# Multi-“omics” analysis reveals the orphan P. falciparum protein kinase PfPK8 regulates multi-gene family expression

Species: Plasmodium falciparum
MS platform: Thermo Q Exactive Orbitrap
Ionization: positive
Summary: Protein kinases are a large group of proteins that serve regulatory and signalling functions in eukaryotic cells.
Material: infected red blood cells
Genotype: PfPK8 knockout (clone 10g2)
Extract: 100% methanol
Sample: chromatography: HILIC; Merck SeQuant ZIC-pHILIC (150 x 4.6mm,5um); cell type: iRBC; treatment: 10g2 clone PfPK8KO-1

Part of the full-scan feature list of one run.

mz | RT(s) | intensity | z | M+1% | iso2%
313.249 | 718 | 1.3e5 | - | - | -
144.066 | 718 | 1.2e5 | - | - | -
167.034 | 719 | 4.0e5 | - | - | -
212.069 | 719 | 2.1e5 | - | - | -
380.148 | 719 | 1.6e5 | - | - | -
177.091 | 719 | 1.5e5 | - | - | -
340.327 | 719 | 1.3e5 | - | - | -
161.081 | 719 | 1.3e5 | - | - | -
329.041 | 720 | 1.4e5 | - | - | -
196.133 | 720 | 1.2e5 | - | - | -
361.171 | 721 | 3.4e5 | 1 | 16 | -
217.069 | 721 | 2.8e5 | - | - | -
383.154 | 721 | 1.5e5 | - | - | -
304.176 | 721 | 1.2e5 | - | - | -
147.076 | 722 | 7.6e5 | - | - | -
297.120 | 722 | 3.1e5 | - | - | -
362.085 | 722 | 2.0e5 | - | - | -
150.027 | 723 | 1.5e5 | - | - | -
275.112 | 723 | 1.2e5 | - | - | -
169.058 | 724 | 2.2e5 | - | - | -
269.194 | 724 | 1.2e5 | - | - | -
204.087 | 725 | 2.0e5 | - | - | -
270.145 | 726 | 2.9e5 | - | - | -
289.049 | 727 | 8.6e5 | 1 | 12 | -
810.133 | 727 | 3.8e5 | 1 | 29 | 21
340.316 | 727 | 2.2e5 | 2 | 46 | -
449.689 | 727 | 1.7e5 | 2 | 38 | -
189.123 | 727 | 1.2e5 | - | - | -
405.570 | 729 | 2.6e5 | 2 | 30 | -
528.206 | 730 | 1.2e5 | - | - | -
506.225 | 731 | 7.0e5 | 1 | 27 | -
243.109 | 732 | 4.5e5 | - | - | -
218.113 | 732 | 3.5e5 | - | - | -
247.129 | 733 | 9.2e5 | 1 | 15 | -
274.092 | 733 | 2.9e5 | - | - | -
153.054 | 733 | 2.7e5 | - | - | -
320.091 | 733 | 1.8e5 | - | - | -
138.055 | 733 | 1.3e5 | - | - | -
340.805 | 734 | 1.9e5 | - | - | -
198.124 | 734 | 1.7e5 | - | - | -
339.753 | 734 | 1.4e5 | - | - | -
130.097 | 737 | 1.1e6 | - | - | -
281.136 | 737 | 1.0e6 | 1 | 14 | -
153.060 | 737 | 8.6e5 | - | - | -
130.074 | 737 | 4.8e5 | - | - | -
288.203 | 737 | 3.6e5 | - | - | -
212.078 | 737 | 2.2e5 | - | - | -
118.095 | 737 | 2.1e5 | - | - | -
453.410 | 737 | 1.5e5 | - | - | -
472.241 | 737 | 1.2e5 | - | - | -
413.164 | 738 | 2.0e5 | - | - | -
302.155 | 738 | 1.4e5 | - | - | -
201.576 | 738 | 1.3e5 | - | - | -
278.123 | 739 | 8.1e5 | 1 | 17 | -
644.362 | 739 | 4.4e5 | 1 | 35 | -
556.236 | 739 | 1.9e5 | 1 | 21 | -
526.874 | 739 | 1.6e5 | - | - | -
194.085 | 739 | 1.5e5 | - | - | -
248.076 | 739 | 1.5e5 | - | - | -
307.213 | 739 | 1.4e5 | - | - | -
244.174 | 739 | 1.2e5 | - | - | -
341.174 | 740 | 3.1e5 | - | - | -
212.074 | 740 | 2.9e5 | - | - | -
251.164 | 740 | 2.7e5 | - | - | -
240.110 | 740 | 2.6e5 | - | - | -
131.084 | 740 | 2.6e5 | - | - | -
368.185 | 740 | 2.5e5 | - | - | -
152.045 | 740 | 2.2e5 | - | - | -
348.774 | 740 | 2.1e5 | - | - | -
340.717 | 740 | 2.1e5 | - | - | -
200.113 | 740 | 1.7e5 | - | - | -
198.097 | 740 | 1.6e5 | - | - | -
97.065 | 740 | 1.5e5 | - | - | -
129.055 | 740 | 1.5e5 | - | - | -
260.113 | 740 | 1.4e5 | - | - | -
241.101 | 740 | 1.4e5 | - | - | -
223.075 | 740 | 1.3e5 | - | - | -
143.045 | 740 | 1.2e5 | - | - | -
301.151 | 741 | 9.0e5 | - | - | -
152.068 | 741 | 4.8e5 | - | - | -
376.137 | 741 | 3.9e5 | - | - | -
391.182 | 741 | 3.7e5 | - | - | -
161.096 | 741 | 3.6e5 | - | - | -
111.044 | 741 | 3.6e5 | - | - | -
269.136 | 741 | 1.5e5 | - | - | -
222.112 | 741 | 1.2e5 | - | - | -
163.060 | 742 | 3.1e5 | - | - | -
230.066 | 742 | 1.7e5 | - | - | -
130.069 | 743 | 2.5e5 | - | - | -
402.144 | 743 | 2.0e5 | - | - | -
378.212 | 743 | 2.0e5 | - | - | -
177.087 | 743 | 1.8e5 | - | - | -
269.040 | 743 | 1.6e5 | - | - | -
332.257 | 743 | 1.3e5 | - | - | -
308.568 | 743 | 1.2e5 | - | - | -
364.136 | 744 | 5.5e5 | - | - | -
260.197 | 744 | 4.4e5 | - | - | -
130.077 | 745 | 7.8e5 | - | - | -
302.565 | 745 | 2.3e5 | - | - | -
118.071 | 745 | 2.1e5 | - | - | -
557.785 | 745 | 1.6e5 | 2 | 68 | -
131.084 | 745 | 1.6e5 | - | - | -
428.178 | 746 | 1.0e6 | 1 | 24 | -
198.149 | 746 | 2.8e5 | - | - | -
300.130 | 746 | 2.4e5 | - | - | -
118.052 | 746 | 1.8e5 | - | - | -
340.806 | 746 | 1.5e5 | - | - | -
401.204 | 746 | 1.2e5 | - | - | -
118.095 | 747 | 1.1e6 | - | - | -
118.074 | 747 | 5.6e5 | - | - | -
130.073 | 747 | 4.6e5 | - | - | -
340.203 | 747 | 1.9e5 | - | - | -
212.068 | 747 | 1.2e5 | - | - | -
100.076 | 748 | 1.1e6 | - | - | -
633.262 | 748 | 6.5e5 | 1 | 35 | -
304.150 | 748 | 3.2e5 | - | - | -
186.136 | 748 | 1.8e5 | - | - | -
198.089 | 748 | 1.8e5 | - | - | -
287.088 | 748 | 1.3e5 | - | - | -
218.139 | 748 | 1.2e5 | - | - | -
235.165 | 749 | 1.3e6 | 1 | 9 | -
212.113 | 749 | 1.0e6 | - | - | -
244.129 | 749 | 9.0e5 | 1 | 13 | -
140.068 | 749 | 8.8e5 | - | - | -
234.108 | 749 | 8.7e5 | 1 | 10 | -
344.091 | 749 | 6.6e5 | - | - | -
144.138 | 749 | 5.8e5 | - | - | -
212.074 | 749 | 3.4e5 | - | - | -
574.094 | 749 | 3.2e5 | - | - | -
340.315 | 749 | 3.0e5 | - | - | -
250.188 | 749 | 3.0e5 | - | - | -
256.104 | 749 | 2.7e5 | - | - | -
340.717 | 749 | 2.5e5 | - | - | -
147.065 | 749 | 2.3e5 | - | - | -
257.149 | 749 | 2.1e5 | - | - | -
179.041 | 749 | 2.1e5 | - | - | -
177.044 | 749 | 1.9e5 | - | - | -
135.113 | 749 | 1.8e5 | - | - | -
100.112 | 749 | 1.7e5 | - | - | -
258.181 | 749 | 1.6e5 | - | - | -
437.133 | 749 | 1.6e5 | - | - | -
257.096 | 749 | 1.6e5 | - | - | -
143.070 | 749 | 1.6e5 | - | - | -
312.165 | 749 | 1.5e5 | - | - | -
161.081 | 749 | 1.4e5 | - | - | -
291.119 | 749 | 1.4e5 | - | - | -
127.075 | 749 | 1.4e5 | - | - | -
300.166 | 749 | 1.3e5 | - | - | -
298.150 | 749 | 1.2e5 | - | - | -
162.050 | 750 | 2.1e5 | - | - | -
158.154 | 750 | 1.9e5 | - | - | -
113.060 | 750 | 1.5e5 | - | - | -
201.016 | 751 | 1.9e5 | - | - | -
447.714 | 751 | 1.4e5 | - | - | -
118.098 | 752 | 6.3e5 | - | - | -
333.079 | 752 | 3.4e5 | - | - | -
458.188 | 752 | 2.0e5 | - | - | -
370.172 | 752 | 2.0e5 | - | - | -
200.113 | 752 | 1.5e5 | - | - | -
212.128 | 752 | 1.4e5 | - | - | -
136.062 | 752 | 1.2e5 | - | - | -
345.094 | 752 | 1.2e5 | - | - | -
412.304 | 753 | 1.3e5 | - | - | -
318.130 | 754 | 5.1e5 | 1 | 8 | -
391.053 | 754 | 1.2e5 | - | - | -
496.204 | 755 | 3.1e5 | 1 | 34 | -
444.057 | 756 | 2.8e5 | - | - | -
719.059 | 757 | 6.0e5 | - | - | -
707.075 | 757 | 3.1e5 | - | - | -
501.053 | 757 | 2.6e5 | - | - | -
875.070 | 757 | 2.0e5 | - | - | -
393.050 | 757 | 1.5e5 | - | - | -
550.064 | 757 | 1.4e5 | - | - | -
556.054 | 757 | 1.2e5 | - | - | -
503.052 | 757 | 1.2e5 | - | - | -
709.073 | 758 | 1.3e6 | - | - | -
338.050 | 758 | 3.7e5 | - | - | -
499.056 | 758 | 3.3e5 | - | - | -
721.055 | 758 | 2.1e5 | - | - | -
1196.086 | 758 | 2.1e5 | - | - | -
116.054 | 758 | 1.9e5 | - | - | -
1198.082 | 758 | 1.7e5 | - | - | -
718.060 | 758 | 1.3e5 | - | - | -
440.143 | 758 | 1.2e5 | - | - | -
147.076 | 759 | 2.9e5 | - | - | -
448.050 | 759 | 2.4e5 | - | - | -
177.091 | 759 | 1.9e5 | - | - | -
376.146 | 759 | 1.8e5 | - | - | -
607.060 | 759 | 1.8e5 | - | - | -
1192.091 | 759 | 1.7e5 | - | - | -
530.252 | 759 | 1.5e5 | - | - | -
302.899 | 759 | 1.4e5 | - | - | -
877.068 | 759 | 1.3e5 | - | - | -
446.053 | 760 | 3.0e5 | - | - | -
340.047 | 760 | 2.7e5 | - | - | -
605.064 | 760 | 1.5e5 | - | - | -
453.412 | 760 | 1.4e5 | - | - | -
236.150 | 760 | 1.3e5 | - | - | -
116.059 | 760 | 9.9e5 | - | - | -
551.062 | 760 | 2.5e5 | - | - | -
